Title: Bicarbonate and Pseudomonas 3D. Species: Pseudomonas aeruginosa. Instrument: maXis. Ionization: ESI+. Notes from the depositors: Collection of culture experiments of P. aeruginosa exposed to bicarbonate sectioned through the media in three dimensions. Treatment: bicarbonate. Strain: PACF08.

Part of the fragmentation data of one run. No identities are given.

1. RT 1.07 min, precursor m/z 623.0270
112.0512 ... 55
130.0872 ... 38
266.2390 ... 50
266.9953 ... 35
269.1367 ... 41
286.9735 ... 49
290.2389 ... 37
292.9135 ... 49
297.1506 ... 42
316.9035 ... 31
335.1051 ... 41
352.9425 ... 38
413.8871 ... 37
478.0149 ... 30
540.0065 ... 36
541.0204 ... 39
558.0136 ... 56
559.0142 ... 38
591.6854 ... 32
620.2891 ... 33
621.3638 ... 45
623.0328 ... 100

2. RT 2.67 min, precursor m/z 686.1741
138.0546 ... 6
310.0167 ... 6
369.9838 ... 5
374.1515 ... 6
415.9809 ... 5
441.1831 ... 7
456.8470 ... 5
459.0868 ... 5
461.0714 ... 13
464.9379 ... 4
474.1003 ... 5
475.1116 ... 5
476.0919 ... 100
477.0937 ... 35
477.1483 ... 5
478.0987 ... 9
480.0907 ... 7
488.4279 ... 5
505.0048 ... 7
599.2820 ... 6
605.2725 ... 5
619.1219 ... 4

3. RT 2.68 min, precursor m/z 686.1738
159.0915 ... 13
163.8806 ... 7
172.1116 ... 10
313.1578 ... 6
343.1620 ... 7
360.1396 ... 9
415.1540 ... 7
426.9701 ... 10
461.0699 ... 15
462.0663 ... 10
463.0623 ... 8
473.9906 ... 7
475.1152 ... 15
476.0941 ... 100
476.2046 ... 8
476.4302 ... 7
477.0983 ... 26
478.0940 ... 8
480.0922 ... 7
488.4627 ... 7
516.1658 ... 7
529.5466 ... 8

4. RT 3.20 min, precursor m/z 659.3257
86.0979 ... 21
137.0775 ... 15
154.1584 ... 17
161.0000 ... 15
180.1170 ... 17
203.0727 ... 16
217.1156 ... 43
231.0971 ... 100
242.1515 ... 40
242.1937 ... 15
243.1536 ... 23
259.7724 ... 17
263.1021 ... 16
298.1369 ... 68
311.1763 ... 44
312.1698 ... 20
316.1457 ... 20
329.1802 ... 57
384.2338 ... 23
396.3086 ... 15
424.2515 ... 19
429.2271 ... 18

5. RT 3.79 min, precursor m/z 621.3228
216.1398 ... 58
233.0543 ... 61
243.1976 ... 72
249.1230 ... 56
287.1389 ... 50
400.1412 ... 48
403.9494 ... 46
404.1992 ... 59
405.2029 ... 49
427.9938 ... 55
434.1430 ... 59
451.0409 ... 56
452.0800 ... 100
468.8724 ... 64
477.9939 ... 47
488.9026 ... 52
501.2731 ... 52
506.6502 ... 70
548.8398 ... 53
553.1464 ... 48
558.0285 ... 52
566.7776 ... 46

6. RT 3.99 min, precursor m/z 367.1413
84.0419 ... 10
112.0364 ... 10
120.0784 ... 10
128.1470 ... 11
148.0018 ... 11
168.0634 ... 10
188.0211 ... 10
194.0748 ... 10
196.0613 ... 16
196.1087 ... 14
200.1460 ... 10
211.0871 ... 100
212.0892 ... 19
212.9455 ... 11
213.0935 ... 10
238.1038 ... 16
239.1064 ... 11
262.9765 ... 14
283.1509 ... 13
328.9622 ... 11
361.0264 ... 11
367.1372 ... 18

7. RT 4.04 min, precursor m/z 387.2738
112.9092 ... 7
130.0668 ... 7
160.9219 ... 5
161.0405 ... 5
166.1147 ... 5
168.0649 ... 7
177.9469 ... 6
177.9973 ... 6
178.1191 ... 14
192.1015 ... 6
196.1300 ... 5
205.1319 ... 100
206.1363 ... 16
207.1220 ... 6
224.1021 ... 6
228.1460 ... 6
244.0474 ... 6
261.0622 ... 5
277.9803 ... 6
300.1702 ... 7
313.2025 ... 5
328.0220 ... 6

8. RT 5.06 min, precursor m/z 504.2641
105.0642 ... 11
139.0254 ... 10
166.0429 ... 13
197.0673 ... 11
213.0934 ... 12
235.1280 ... 10
248.0537 ... 11
253.1292 ... 10
281.1331 ... 17
281.1675 ... 13
325.0512 ... 11
337.2552 ... 10
337.7774 ... 13
343.9132 ... 14
362.1639 ... 12
396.0395 ... 12
447.2444 ... 12
450.2372 ... 12
486.2530 ... 16
487.2592 ... 20
488.3005 ... 11
504.2655 ... 100

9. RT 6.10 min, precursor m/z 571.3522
101.0808 ... 6
126.0361 ... 6
164.9333 ... 5
184.0763 ... 11
282.2086 ... 5
283.1745 ... 7
284.8830 ... 6
286.1089 ... 6
286.1812 ... 100
286.2501 ... 6
287.1845 ... 16
288.1851 ... 18
288.9030 ... 5
290.1747 ... 5
303.1428 ... 6
341.1765 ... 6
359.0691 ... 5
403.0966 ... 6
436.0250 ... 5
438.8562 ... 6
455.0132 ... 5
467.1648 ... 6

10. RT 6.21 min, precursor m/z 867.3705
118.0937 ... 11
207.9972 ... 12
214.1162 ... 9
257.0215 ... 8
295.1359 ... 10
310.2300 ... 11
320.2243 ... 8
437.1923 ... 22
438.1984 ... 16
453.1666 ... 100
454.1726 ... 54
455.0767 ... 10
455.1714 ... 9
456.1704 ... 14
499.2718 ... 9
607.5616 ... 10
647.4875 ... 9
663.1189 ... 8
695.1296 ... 9
757.2461 ... 10
795.4083 ... 12
806.1745 ... 9

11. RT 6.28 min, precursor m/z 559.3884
158.9662 ... 5
232.0478 ... 6
267.1664 ... 6
270.1879 ... 11
271.1913 ... 7
272.2005 ... 73
273.2043 ... 10
274.2152 ... 7
277.1890 ... 7
286.7111 ... 6
288.1984 ... 100
289.2018 ... 21
291.0660 ... 6
298.1351 ... 5
305.2438 ... 6
337.9387 ... 7
342.9928 ... 5
365.1818 ... 5
433.2982 ... 6
476.1223 ... 5
515.1504 ... 5
517.1917 ... 7

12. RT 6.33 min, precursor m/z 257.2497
80.9797 ... 12
95.0869 ... 10
104.0520 ... 13
130.0690 ... 15
133.0535 ... 10
133.0741 ... 11
137.0939 ... 13
146.0600 ... 25
147.0676 ... 39
158.0576 ... 13
159.0734 ... 17
165.0251 ... 13
167.0717 ... 13
172.0724 ... 10
175.0636 ... 100
176.0681 ... 10
183.0663 ... 13
186.0668 ... 11
188.0708 ... 33
189.0813 ... 19
196.0948 ... 10
216.1103 ... 11

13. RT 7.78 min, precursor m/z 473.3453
107.0931 ... 11
151.1451 ... 14
180.8942 ... 11
186.9786 ... 15
217.0580 ... 12
217.1547 ... 12
232.0718 ... 14
252.1877 ... 12
260.1475 ... 11
291.1946 ... 13
293.2742 ... 11
303.1495 ... 13
304.2580 ... 13
306.3105 ... 12
321.2530 ... 13
351.1801 ... 15
366.3105 ... 17
379.1893 ... 11
392.3064 ... 13
471.1297 ... 13
471.3066 ... 14
473.3446 ... 100

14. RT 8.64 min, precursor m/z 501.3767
125.0738 ... 8
145.1021 ... 8
151.0773 ... 11
178.1032 ... 9
211.0613 ... 7
212.0877 ... 7
218.1077 ... 7
223.0674 ... 9
223.0941 ... 8
235.1738 ... 8
236.1075 ... 8
254.9763 ... 7
264.2674 ... 7
268.3187 ... 7
275.1109 ... 7
349.2011 ... 7
403.2878 ... 9
418.2130 ... 8
483.2746 ... 8
499.2492 ... 8
499.3425 ... 10
501.3757 ... 100

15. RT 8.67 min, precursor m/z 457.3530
93.0703 ... 9
111.0812 ... 8
135.1182 ... 10
141.0957 ... 8
147.1133 ... 7
179.0810 ... 8
202.9965 ... 7
203.1438 ... 7
211.0731 ... 10
231.1614 ... 9
264.2838 ... 8
272.8114 ... 7
283.9511 ... 8
334.2726 ... 7
338.2383 ... 8
344.9946 ... 9
353.3517 ... 7
379.1122 ... 8
409.4429 ... 8
455.5137 ... 7
455.7683 ... 8
457.3508 ... 100

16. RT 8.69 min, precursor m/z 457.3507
108.0477 ... 14
124.9872 ... 10
140.0681 ... 11
140.9965 ... 10
152.1537 ... 12
166.0968 ... 12
166.9972 ... 10
176.1405 ... 10
184.0736 ... 9
193.1886 ... 12
210.9951 ... 10
211.0846 ... 9
239.1504 ... 13
247.0907 ... 10
259.2507 ... 10
280.3051 ... 11
341.3014 ... 11
343.2320 ... 10
352.3547 ... 16
413.2244 ... 13
454.5003 ... 10
457.3492 ... 100

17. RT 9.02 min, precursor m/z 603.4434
167.0872 ... 21
167.1411 ... 18
185.0836 ... 17
208.0632 ... 16
215.0888 ... 16
249.1886 ... 16
265.1796 ... 19
282.3055 ... 19
291.2311 ... 19
295.2043 ... 18
319.2553 ... 29
321.2104 ... 17
323.2149 ... 16
332.1644 ... 17
333.2767 ... 19
339.2895 ... 17
363.2800 ... 16
387.2169 ... 17
391.2798 ... 16
409.2888 ... 16
601.5181 ... 28
603.4486 ... 100

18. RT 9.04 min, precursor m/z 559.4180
85.0711 ... 12
124.0850 ... 13
145.0640 ... 10
148.0914 ... 11
198.0734 ... 11
223.1315 ... 10
233.0906 ... 10
234.1966 ... 12
263.0573 ... 13
279.1915 ... 13
289.2005 ... 10
289.9548 ... 10
301.2113 ... 13
302.1539 ... 13
322.2017 ... 11
357.0681 ... 10
397.3650 ... 13
425.3166 ... 10
515.3625 ... 10
517.3320 ... 16
557.4438 ... 13
559.4171 ... 100

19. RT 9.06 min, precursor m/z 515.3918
111.0897 ... 12
122.1084 ... 10
175.1158 ... 10
187.1637 ... 10
202.0433 ... 11
204.1111 ... 11
227.1625 ... 13
239.0583 ... 12
250.1059 ... 10
254.9577 ... 11
277.2155 ... 16
293.1691 ... 12
299.2068 ... 13
325.2274 ... 11
365.2693 ... 12
383.1560 ... 10
404.2151 ... 18
405.2508 ... 10
427.3812 ... 11
431.4921 ... 11
513.0818 ... 11
515.3900 ... 100

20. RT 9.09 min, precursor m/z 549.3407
138.0732 ... 10
161.0657 ... 8
207.1752 ... 8
216.1483 ... 9
221.0799 ... 8
225.0730 ... 20
236.1321 ... 11
263.0991 ... 8
317.1797 ... 9
377.1957 ... 29
378.2250 ... 8
437.2159 ... 23
438.2173 ... 11
439.2226 ... 14
489.3149 ... 55
490.3219 ... 14
491.3455 ... 11
546.3716 ... 16
546.4153 ... 11
547.3058 ... 11
547.3771 ... 18
549.3398 ... 100

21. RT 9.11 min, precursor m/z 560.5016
152.9440 ... 8
162.0357 ... 8
184.0733 ... 7
213.1659 ... 7
225.1025 ... 7
245.1227 ... 8
247.0435 ... 7
301.2088 ... 12
302.2135 ... 14
302.2535 ... 11
321.1494 ... 7
329.2179 ... 7
340.9484 ... 8
355.2594 ... 7
383.0074 ... 7
396.2768 ... 7
423.3850 ... 10
476.0694 ... 7
520.3282 ... 7
534.3872 ... 9
549.2297 ... 7
560.5016 ... 100

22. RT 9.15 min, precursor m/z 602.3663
120.9644 ... 16
123.0789 ... 11
145.1069 ... 10
163.1510 ... 12
200.1416 ... 11
228.1386 ... 15
246.1493 ... 29
247.1331 ... 13
274.1459 ... 21
274.2083 ... 11
292.1527 ... 24
293.1619 ... 15
304.2787 ... 12
309.2747 ... 11
327.3094 ... 11
370.1957 ... 13
397.3796 ... 12
542.3450 ... 17
560.5190 ... 14
599.4418 ... 18
600.4018 ... 16
602.3657 ... 100

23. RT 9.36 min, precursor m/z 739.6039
83.0878 ... 5
97.1055 ... 5
164.0051 ... 10
184.0726 ... 8
203.8409 ... 5
235.1704 ... 5
313.2730 ... 7
314.2793 ... 8
335.2283 ... 5
377.2656 ... 6
381.2999 ... 100
381.3757 ... 6
382.3053 ... 26
383.3016 ... 7
385.2363 ... 7
392.2468 ... 5
549.4780 ... 6
577.5199 ... 5
599.5026 ... 13
600.5090 ... 9
682.4722 ... 6
697.4786 ... 9

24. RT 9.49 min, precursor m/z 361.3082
95.0830 ... 11
104.0073 ... 7
121.0256 ... 9
125.0716 ... 8
149.0249 ... 100
150.0267 ... 11
151.0741 ... 8
167.0356 ... 8
169.1049 ... 12
177.0542 ... 13
178.9877 ... 8
184.0770 ... 18
193.0723 ... 12
197.1454 ... 7
264.2673 ... 14
264.3158 ... 9
267.1218 ... 8
278.2884 ... 8
281.1108 ... 9
318.1465 ... 8
320.2738 ... 9
344.3004 ... 8

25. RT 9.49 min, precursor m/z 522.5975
109.0997 ... 13
122.0709 ... 11
129.0508 ... 11
151.1162 ... 10
161.1337 ... 10
193.0558 ... 9
207.0978 ... 10
227.1082 ... 13
264.2688 ... 15
265.1017 ... 15
269.2148 ... 9
281.1441 ... 10
305.2399 ... 10
310.1702 ... 9
350.2605 ... 9
363.2883 ... 9
381.3199 ... 10
387.2830 ... 9
431.3469 ... 12
453.4495 ... 10
520.5823 ... 13
522.5995 ... 100

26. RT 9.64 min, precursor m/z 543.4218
101.0666 ... 10
132.1058 ... 9
139.0745 ... 14
144.1100 ... 10
156.0670 ... 14
161.0583 ... 13
162.0634 ... 9
167.0694 ... 10
169.0738 ... 9
169.1487 ... 10
183.0632 ... 18
185.0836 ... 14
207.0644 ... 13
225.0769 ... 22
236.1256 ... 9
258.1278 ... 15
260.1639 ... 16
264.1220 ... 17
273.1098 ... 9
321.1636 ... 10
322.2046 ... 9
543.4219 ... 100

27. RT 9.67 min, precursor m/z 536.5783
89.0585 ... 8
89.0773 ... 7
97.1037 ... 7
101.0732 ... 7
117.1085 ... 9
135.1181 ... 7
178.9931 ... 8
190.8829 ... 8
239.1533 ... 7
252.2692 ... 19
254.2818 ... 7
264.2691 ... 52
264.3095 ... 9
265.2728 ... 7
266.2455 ... 7
282.2824 ... 16
284.2949 ... 9
303.3087 ... 8
405.2663 ... 7
489.3547 ... 9
498.3394 ... 7
536.5789 ... 100

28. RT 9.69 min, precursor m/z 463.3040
97.0782 ... 8
101.0667 ... 8
103.0386 ... 8
137.0939 ... 7
139.0371 ... 9
141.0538 ... 13
152.0065 ... 11
189.1730 ... 8
220.0967 ... 9
225.1325 ... 10
246.9406 ... 8
260.1731 ... 7
267.0894 ... 8
269.1236 ... 9
309.3132 ... 7
351.1830 ... 13
385.3218 ... 8
417.3217 ... 10
443.3478 ... 11
459.3224 ... 7
461.4566 ... 8
463.3018 ... 100

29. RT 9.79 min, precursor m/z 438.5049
85.0418 ... 16
85.1042 ... 14
86.0956 ... 14
95.0851 ... 24
97.0627 ... 13
109.0969 ... 14
114.0910 ... 14
147.1206 ... 13
153.0624 ... 14
158.8661 ... 20
165.1352 ... 13
167.1413 ... 25
173.1330 ... 13
181.0497 ... 22
212.0564 ... 13
212.2388 ... 14
223.1718 ... 14
240.2370 ... 19
281.1381 ... 13
391.3332 ... 15
403.3692 ... 13
438.5043 ... 100

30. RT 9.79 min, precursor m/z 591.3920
110.1030 ... 12
142.1225 ... 9
150.1451 ... 10
165.1173 ... 9
166.1406 ... 10
184.0683 ... 11
191.0892 ... 11
209.1256 ... 10
221.1807 ... 12
243.9391 ... 10
251.0878 ... 11
251.1193 ... 9
265.1075 ... 12
313.2698 ... 16
389.3795 ... 9
479.2575 ... 26
480.2732 ... 11
481.2676 ... 12
512.4114 ... 9
588.4995 ... 18
589.3844 ... 14
591.3900 ... 100
